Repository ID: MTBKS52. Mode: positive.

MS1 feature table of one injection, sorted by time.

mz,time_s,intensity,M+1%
186.954,109,2.1e1,-
290.563,109,1.7e1,-
323.076,109,5.0e1,-
313.566,109,1.9e1,-
391.013,110,8.8e0,-
128.950,111,3.3e1,-
139.022,111,1.2e1,-
281.048,111,8.0e0,-
275.562,113,3.3e1,18
269.559,113,2.0e1,-
298.567,113,5.7e1,14
119.047,113,4.5e1,-
594.160,113,1.5e1,-
275.554,114,3.8e1,-
189.955,114,3.8e1,-
217.954,114,3.0e1,-
243.039,114,1.7e1,-
241.154,116,3.8e1,-
114.969,117,1.1e1,-
121.070,119,1.7e1,-
165.052,120,8.1e0,-
703.093,121,8.1e0,-
148.053,121,7.8e0,-
130.963,121,3.6e1,-
186.950,121,2.0e1,-
145.930,121,1.1e1,-
116.069,122,2.5e1,-
285.094,123,8.1e0,-
114.970,124,1.1e1,-
236.939,125,9.0e0,-
115.961,126,8.1e0,-
117.933,127,1.2e1,-
270.150,128,4.0e1,-
109.026,128,1.9e1,-
415.174,129,4.5e1,-
181.962,129,1.3e1,-
468.090,129,4.5e1,-
262.010,129,3.3e1,-
156.027,130,1.4e1,-
378.021,130,8.6e0,-
437.159,131,1.7e1,-
111.019,131,1.4e1,-
261.145,132,4.5e1,-
113.962,132,4.4e1,-
275.102,132,2.9e1,-
568.128,132,5.3e1,-
481.095,132,2.6e1,-
570.111,132,1.3e1,-
130.051,133,7.9e0,-
141.958,134,4.4e1,-
112.962,134,1.3e1,-
139.020,134,8.1e0,-
128.946,135,3.5e1,-
117.935,135,1.2e1,-
102.013,135,1.0e1,-
159.961,135,8.1e0,-
253.124,135,2.8e1,-
468.078,135,1.0e1,-
186.956,136,2.4e1,-
186.952,136,2.0e1,-
114.063,137,8.1e0,-
239.108,138,1.3e1,-
538.121,138,5.6e1,-
109.029,138,1.6e1,-
141.047,139,1.5e1,-
128.951,140,4.7e1,-
117.930,142,1.0e1,-
130.964,143,4.6e1,-
139.963,144,8.0e0,-
186.951,149,2.5e1,-
115.964,151,1.4e1,-
158.002,152,2.1e1,-
103.052,153,2.2e1,-
131.048,154,3.4e1,-
154.994,154,8.1e0,-
157.999,156,1.8e1,-
434.155,156,2.3e1,-
375.185,156,1.1e1,-
112.013,156,8.1e0,-
128.952,157,4.1e1,-
344.078,157,1.6e1,-
368.096,157,3.3e1,-
318.166,160,1.2e1,-
159.955,160,1.1e1,-
171.061,161,1.3e1,-
115.963,161,9.7e0,-
281.147,161,4.8e1,-
111.982,162,1.2e1,-
139.023,162,9.1e0,-
128.949,163,4.0e1,-
308.078,163,1.2e1,-
173.127,164,1.4e1,-
130.965,165,5.1e1,-
100.505,165,1.0e1,-
219.046,167,2.1e1,-
111.017,167,2.2e1,-
112.957,167,1.0e1,-
157.998,168,1.5e1,-
219.049,171,3.1e1,-
114.964,171,1.3e1,-
110.016,173,1.3e1,-
111.981,174,1.1e1,-
114.970,175,1.4e1,-
145.934,175,1.3e1,-
360.217,175,1.2e1,-
168.063,177,1.8e1,-
247.127,177,9.1e0,-
320.122,177,1.5e1,-
100.505,178,9.1e0,-
149.956,178,8.1e0,-
128.949,179,5.0e1,-
115.961,179,1.1e1,-
112.013,180,1.2e1,-
158.001,180,1.9e1,-
143.955,181,9.1e0,-
298.096,183,3.2e1,-
112.956,185,1.2e1,-
208.939,185,8.1e0,-
157.078,185,1.4e1,-
231.166,186,3.4e1,-
110.017,186,8.1e0,-
229.157,187,3.7e1,-
115.962,189,1.3e1,-
186.952,190,3.0e1,-
143.953,191,1.0e1,-
391.273,191,8.8e0,-
380.171,191,7.8e0,-
446.246,192,8.1e0,-
130.060,192,2.2e1,-
158.002,192,1.5e1,-
146.056,193,1.8e1,-
192.061,193,1.1e1,-
117.931,193,9.1e0,-
117.960,193,9.1e0,-
307.167,194,4.7e1,-
483.041,194,4.6e1,48
599.159,195,8.3e0,-
427.071,195,8.1e0,-
114.965,195,8.0e0,-
128.951,196,4.6e1,-
171.989,196,8.1e0,-
112.960,198,1.2e1,-
158.000,198,1.5e1,-
112.011,198,1.1e1,-
117.935,198,9.1e0,-
100.504,200,1.0e1,-
170.055,200,9.6e0,-
156.964,201,1.2e1,-
139.990,201,8.1e0,-
111.982,202,1.1e1,-
263.132,202,1.1e1,-
581.142,202,4.1e1,-
159.963,202,1.2e1,-
563.129,203,1.3e1,-
112.957,203,8.8e0,-
600.153,203,1.8e1,-
113.961,204,5.2e1,-
145.925,205,1.2e1,-
112.018,205,1.1e1,-
141.958,207,3.8e1,-
100.507,207,9.1e0,-
147.044,208,2.2e1,-
128.951,208,4.9e1,-
130.966,209,5.3e1,-
111.983,210,1.6e1,-
112.952,210,9.1e0,-
611.153,211,5.3e1,-
111.018,212,2.5e1,-
186.955,213,3.5e1,-
145.928,213,1.3e1,-
377.181,213,1.0e1,-
334.033,214,5.1e1,-
127.073,214,3.4e1,-
702.193,214,2.5e1,-
163.096,214,1.7e1,-
259.105,214,1.2e1,-
114.969,214,1.6e1,-
457.105,215,2.6e1,-
159.962,215,1.3e1,-
139.029,216,1.0e1,-
111.015,216,2.8e1,-
1214.197,217,2.7e1,-
584.547,217,1.3e1,-
613.129,218,4.9e1,-
130.154,218,1.4e1,-
111.980,218,9.1e0,-
438.162,219,2.5e1,-
158.003,219,2.0e1,-
112.956,220,1.2e1,-
117.932,220,9.3e0,-
159.966,220,9.1e0,-
467.113,221,6.2e1,-
115.969,221,1.2e1,-
114.973,221,8.1e0,-
452.157,221,1.7e1,-
111.016,222,2.4e1,-
773.208,222,2.2e1,-
402.167,223,1.2e1,-
113.963,223,5.7e1,-
743.204,223,3.8e1,38
186.954,224,2.9e1,-
112.016,224,1.3e1,-
130.967,225,4.7e1,-
457.115,225,8.1e0,-
100.506,226,1.3e1,-
406.162,226,5.1e1,-
743.176,227,2.0e1,-
667.848,227,1.2e1,-
452.157,227,1.5e1,-
1193.242,228,2.1e1,-
586.420,228,2.1e1,-
634.551,228,1.7e1,-
629.134,228,1.6e1,-
607.595,228,6.7e1,-
1743.411,228,6.5e1,-
1163.290,228,6.1e1,-
1183.261,228,5.7e1,-
461.108,228,2.6e1,-
724.040,228,2.2e1,-
615.132,228,1.6e1,-
681.070,229,6.2e1,-
635.066,229,6.2e1,-
680.062,229,5.5e1,-
1795.339,229,3.7e1,-
338.547,229,2.6e1,-
318.028,229,2.5e1,-
600.098,229,2.0e1,75
112.016,230,1.0e1,-
562.112,230,8.1e0,-
112.011,231,1.4e1,-
436.142,231,8.1e0,-
318.528,231,9.1e0,-
607.606,232,3.5e1,-
584.842,232,1.9e1,-
604.124,232,3.2e1,-
549.140,233,1.6e1,-
1183.231,233,2.8e1,-
567.505,233,1.6e1,-
145.927,233,1.0e1,-
564.544,234,8.5e0,-
587.127,234,5.7e1,-
463.178,234,1.7e1,-
112.014,235,1.1e1,-
145.920,235,1.2e1,-
617.276,235,8.2e0,-
100.503,235,8.1e0,-
627.135,236,3.1e1,-
407.163,236,8.9e0,-
609.135,236,5.5e1,-
545.037,236,3.9e1,-
209.149,236,3.9e1,-
634.138,236,3.2e1,-
169.977,236,9.1e0,-
515.132,237,3.8e1,-
613.564,237,2.4e1,-
141.956,238,3.0e1,-
787.194,238,2.1e1,-
110.016,238,8.1e0,-
728.197,239,4.6e1,-
640.269,239,3.5e1,-
111.981,239,1.7e1,-
291.170,240,4.2e1,-
435.975,241,4.5e1,-
432.004,241,3.6e1,-
114.968,241,9.1e0,-
191.137,242,1.7e1,-
100.506,242,1.1e1,-
159.964,242,1.1e1,-
652.792,243,4.8e1,-
591.605,244,5.0e1,-
900.629,244,1.9e1,-
1747.332,244,6.8e1,-
1185.206,244,4.8e1,-
1746.358,244,4.7e1,-
1187.210,244,1.8e1,-
668.057,244,1.4e1,-
1153.256,245,2.6e1,-
330.546,245,3.1e1,-
1295.191,246,1.4e1,-
613.137,246,1.2e1,-
434.012,246,3.4e1,-
112.016,246,1.6e1,-
431.092,248,3.7e1,-
151.035,248,3.6e1,-
481.096,248,2.2e1,-
114.966,248,1.3e1,-
126.954,248,8.1e0,-
773.179,249,4.3e1,-
145.928,249,1.0e1,-
1184.220,250,2.5e1,-
591.588,250,2.2e1,-
1152.267,250,1.6e1,-
619.046,250,4.1e1,-
593.599,250,9.1e0,-
619.060,251,4.6e1,-
592.603,251,2.3e1,-
603.109,251,2.1e1,-
758.219,252,9.4e0,-
181.046,252,4.3e1,-
186.953,253,2.6e1,-
143.955,253,8.1e0,-
114.973,253,7.9e0,-
113.965,253,4.5e1,-
634.211,254,2.7e1,-
593.134,254,2.1e1,-
695.080,254,1.1e1,-
757.206,254,1.5e1,-
114.077,254,8.1e0,-
157.998,255,1.8e1,-
130.003,255,8.1e0,-
141.957,255,3.4e1,-
449.098,258,3.7e1,-
159.961,258,1.2e1,-
186.957,259,2.9e1,-
114.969,259,1.1e1,-
128.950,260,4.8e1,-
279.169,260,1.6e1,-
156.965,261,1.0e1,-
112.012,261,1.8e1,-
154.989,261,9.9e0,-
579.161,262,2.4e1,-
115.966,262,1.4e1,-
571.166,262,1.3e1,-
169.976,262,1.3e1,-
611.142,263,3.2e1,-
202.091,263,1.9e1,-
179.068,264,4.8e1,-
780.156,264,1.7e1,-
840.103,265,4.6e1,-
665.076,265,2.3e1,-
819.192,266,5.6e1,-
1466.260,266,1.7e1,-
421.056,266,1.7e1,-
1302.239,266,3.7e1,-
801.194,266,2.5e1,-
789.590,266,1.8e1,-
678.581,266,1.6e1,-
100.505,266,1.1e1,-
593.145,267,2.4e1,-
158.000,267,1.6e1,-
566.144,268,1.7e1,-
128.953,268,4.2e1,-
143.957,268,1.0e1,-
113.962,269,5.7e1,-
737.066,269,2.8e1,-
202.085,269,8.1e0,-
801.207,271,2.8e1,-
112.014,271,1.5e1,-
653.132,272,6.3e1,-
715.118,272,5.9e1,-
186.953,272,3.7e1,-
593.150,272,3.3e1,55
158.000,272,1.8e1,-
100.511,273,1.0e1,-
279.165,273,5.9e1,-
597.166,273,2.0e1,-
110.018,273,1.5e1,-
147.047,274,1.1e1,-
612.170,274,1.0e1,-
611.153,274,3.2e1,-
128.949,276,5.3e1,-
115.960,277,1.1e1,-
141.959,278,3.6e1,-
112.012,278,1.4e1,-
565.164,279,2.2e1,-
159.961,279,1.1e1,-
611.164,279,2.7e1,-
577.153,280,3.6e1,-
112.017,280,1.4e1,-
543.181,280,5.8e1,-
559.149,280,1.6e1,-
323.124,281,5.8e1,-
787.185,281,4.2e1,-
110.017,281,1.7e1,-
788.207,281,2.4e1,-
609.158,281,2.3e1,-
625.161,281,2.1e1,-
110.013,282,1.2e1,-
165.054,282,3.2e1,-
374.999,282,1.7e1,-
565.145,282,1.5e1,-
465.106,283,2.3e1,-
156.970,283,1.0e1,-
448.097,285,5.0e1,-
141.957,285,3.1e1,-
595.148,285,6.2e1,-
656.174,285,1.4e1,-
339.080,286,4.0e1,-
169.971,286,1.1e1,-
625.180,286,1.7e1,-
355.110,286,8.5e0,-
478.104,287,1.5e1,-
577.145,288,5.2e1,-
112.013,288,1.4e1,-
100.505,288,9.1e0,-
111.982,289,2.2e1,-
143.955,289,9.1e0,-
207.059,290,2.1e1,-
758.028,290,8.1e0,-
130.006,290,8.1e0,-
